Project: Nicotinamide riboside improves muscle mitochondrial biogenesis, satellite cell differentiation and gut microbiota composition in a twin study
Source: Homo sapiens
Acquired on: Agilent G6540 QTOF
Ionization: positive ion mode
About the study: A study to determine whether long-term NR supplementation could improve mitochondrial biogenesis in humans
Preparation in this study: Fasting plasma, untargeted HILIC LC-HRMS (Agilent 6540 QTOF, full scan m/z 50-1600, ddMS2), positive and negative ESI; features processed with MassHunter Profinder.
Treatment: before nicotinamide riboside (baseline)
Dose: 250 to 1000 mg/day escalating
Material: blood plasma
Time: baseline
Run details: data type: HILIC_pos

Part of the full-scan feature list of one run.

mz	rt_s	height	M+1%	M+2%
824.072	385	2.1e3	33	-
130.159	385	2.1e3	15	-
716.010	385	1.3e3	-	-
823.067	385	7.1e2	-	-
500.045	385	6.8e2	-	-
331.053	385	5.8e2	-	-
162.075	385	5.4e2	-	-
260.116	385	4.7e2	-	-
178.108	385	4.3e2	-	-
1080.989	385	4.2e2	-	-
128.082	385	3.9e2	-	-
1060.011	386	2.1e3	-	-
478.062	386	2.1e3	-	-
1065.483	386	7.0e2	-	-
1058.009	386	6.4e2	-	-
1060.512	386	5.7e2	-	-
1385.041	386	1.7e3	41	23
1435.957	386	8.6e2	-	-
639.108	386	6.4e2	-	-
428.336	386	6.2e2	-	-
1075.982	386	5.6e2	-	-
1381.025	386	5.5e2	-	-
229.199	386	5.1e2	-	-
1433.969	386	4.6e2	-	-
1248.985	386	4.3e2	83	-
1036.029	387	2.0e3	-	-
345.022	387	1.9e3	-	-
1436.956	387	1.5e3	126	95
1059.008	387	1.5e3	-	-
132.066	387	1.3e3	-	-
1405.016	387	1.1e3	129	108
1091.949	387	9.7e2	108	59
439.381	387	7.8e2	-	-
303.025	387	7.8e2	-	-
161.063	387	6.6e2	-	-
150.075	387	6.5e2	-	-
148.112	387	6.2e2	-	-
226.183	387	5.4e2	-	-
1090.954	387	5.3e2	-	-
1222.020	387	4.7e2	-	-
72.081	387	4.5e2	-	-
887.009	387	4.2e2	-	-
115.085	387	4.1e2	-	-
345.020	387	2.0e3	-	-
308.294	387	8.4e2	-	-
1035.026	387	7.9e2	-	-
1382.033	387	7.7e2	-	-
235.092	387	7.3e2	-	-
1404.011	387	6.0e2	-	-
89.059	387	4.8e2	-	-
538.539	387	4.0e2	-	-
892.482	387	3.9e2	-	-
1383.036	388	1.9e3	105	-
109.076	388	8.5e2	-	-
344.014	388	8.1e2	-	-
212.144	388	8.1e2	-	-
302.021	388	7.0e2	-	-
1428.002	388	4.5e2	130	-
875.509	388	4.1e2	127	-
690.024	389	1.2e3	-	-
273.040	389	5.5e2	-	-
90.935	389	5.0e2	-	-
1420.985	389	4.8e2	130	-
1434.961	389	4.7e2	-	-
1059.515	389	4.3e2	-	-
210.160	389	4.2e2	-	-
729.967	389	4.0e2	-	-
1049.012	389	3.9e2	-	-
237.233	389	3.7e2	-	-
695.027	389	8.5e2	-	-
786.951	389	6.3e2	-	-
730.978	389	5.7e2	-	-
208.133	389	5.6e2	-	-
322.285	389	5.3e2	-	-
285.299	389	4.0e2	-	-
1089.946	389	3.8e2	-	-
713.003	390	9.6e2	-	-
1081.993	390	9.0e2	-	-
787.951	390	7.1e2	49	-
381.986	390	6.9e2	-	-
516.101	390	6.7e2	-	-
1076.986	390	6.6e2	42	-
712.005	390	5.4e2	-	-
1071.991	390	3.9e2	-	-
232.014	391	8.3e2	-	-
746.948	391	5.8e2	-	-
295.213	391	4.0e2	-	-
1057.009	391	3.8e2	-	-
468.090	391	7.7e2	-	-
234.010	391	5.0e2	-	-
644.495	391	3.7e2	-	-
493.064	392	9.6e2	-	-
115.086	392	9.3e2	-	-
439.386	392	5.5e2	-	-
141.066	392	5.2e2	-	-
152.117	392	5.0e2	-	-
521.104	393	2.2e3	-	-
544.093	393	1.9e3	22	-
868.120	393	1.5e3	-	-
867.113	393	1.5e3	-	-
889.097	393	9.9e2	84	-
70.065	393	9.4e2	-	-
543.088	393	9.2e2	-	-
171.076	393	8.5e2	-	-
114.055	393	8.1e2	-	-
116.070	393	7.7e2	-	-
84.044	393	4.2e2	-	-
146.081	393	4.2e2	-	-
256.173	393	4.0e2	-	-
137.071	393	3.9e2	-	-
264.118	394	1.1e3	-	-
537.535	394	9.2e2	-	-
736.989	394	9.8e2	-	-
227.171	394	7.7e2	-	-
382.993	394	5.5e2	-	-
367.004	394	4.2e2	-	-
425.366	395	7.8e2	-	-
809.928	395	4.5e2	-	-
757.969	395	3.8e2	-	-
325.203	395	3.7e2	-	-
367.991	395	2.1e3	-	-
196.062	395	1.3e3	-	-
389.973	395	7.9e2	-	-
150.113	395	6.0e2	-	-
463.922	395	4.5e2	-	-
679.506	395	4.0e2	-	-
615.485	395	3.7e2	-	-
105.953	396	1.4e3	-	-
390.980	396	1.2e3	-	-
487.947	396	1.0e3	36	-
758.967	396	4.9e2	-	-
488.956	396	4.3e2	-	-
380.334	397	9.2e2	-	-
312.327	397	4.9e2	-	-
261.107	397	4.6e2	-	-
103.050	397	4.5e2	-	-
702.539	397	4.3e2	-	-
244.191	397	8.5e2	-	-
409.368	397	4.1e2	-	-
199.130	398	8.8e2	-	-
556.441	398	7.3e2	-	-
370.001	398	8.7e2	-	-
380.338	399	7.3e2	-	-
223.989	399	7.1e2	-	-
584.477	399	5.0e2	-	-
1070.991	399	4.0e2	-	-
384.404	399	4.0e2	-	-
363.312	399	3.7e2	-	-
384.347	400	1.1e3	-	-
162.112	400	5.6e2	-	-
746.960	400	1.0e3	56	-
142.096	400	7.0e2	-	-
437.344	400	5.7e2	-	-
365.103	400	4.7e2	-	-
214.181	400	4.3e2	-	-
424.975	401	8.0e2	-	-
724.981	401	7.8e2	-	-
145.076	401	5.4e2	-	-
148.095	401	5.3e2	-	-
398.976	401	4.6e2	-	-
409.371	401	4.2e2	-	-
162.123	401	4.0e2	-	-
394.165	402	9.8e2	-	-
317.057	402	6.0e2	-	-
210.160	402	4.8e2	-	-
428.385	402	4.1e2	-	-
209.136	402	4.0e2	-	-
336.321	402	6.3e2	-	-
182.962	402	5.6e2	-	-
316.321	402	5.3e2	-	-
741.997	402	4.8e2	-	-
395.996	402	4.7e2	-	-
538.538	403	5.3e2	-	-
421.998	403	5.0e2	-	-
155.082	403	4.8e2	-	-
137.071	403	4.0e2	-	-
420.999	403	8.8e2	-	-
424.000	403	4.7e2	-	-
199.127	403	4.7e2	-	-
272.233	403	4.4e2	-	-
325.203	403	4.3e2	-	-
563.090	404	7.0e2	-	-
585.070	404	4.8e2	-	-
260.197	404	4.7e2	-	-
562.083	404	4.3e2	-	-
189.088	405	7.3e2	-	-
229.198	405	5.9e2	-	-
725.979	405	5.4e2	71	-
251.185	405	3.8e2	-	-
157.133	405	3.7e2	-	-
419.998	405	1.0e3	-	-
157.061	405	8.9e2	-	-
483.411	405	5.3e2	-	-
133.075	405	4.3e2	-	-
143.118	406	7.2e2	-	-
225.132	406	6.9e2	-	-
227.157	406	6.1e2	-	-
114.092	406	5.3e2	-	-
141.066	406	4.4e2	-	-
370.000	406	3.8e2	-	-
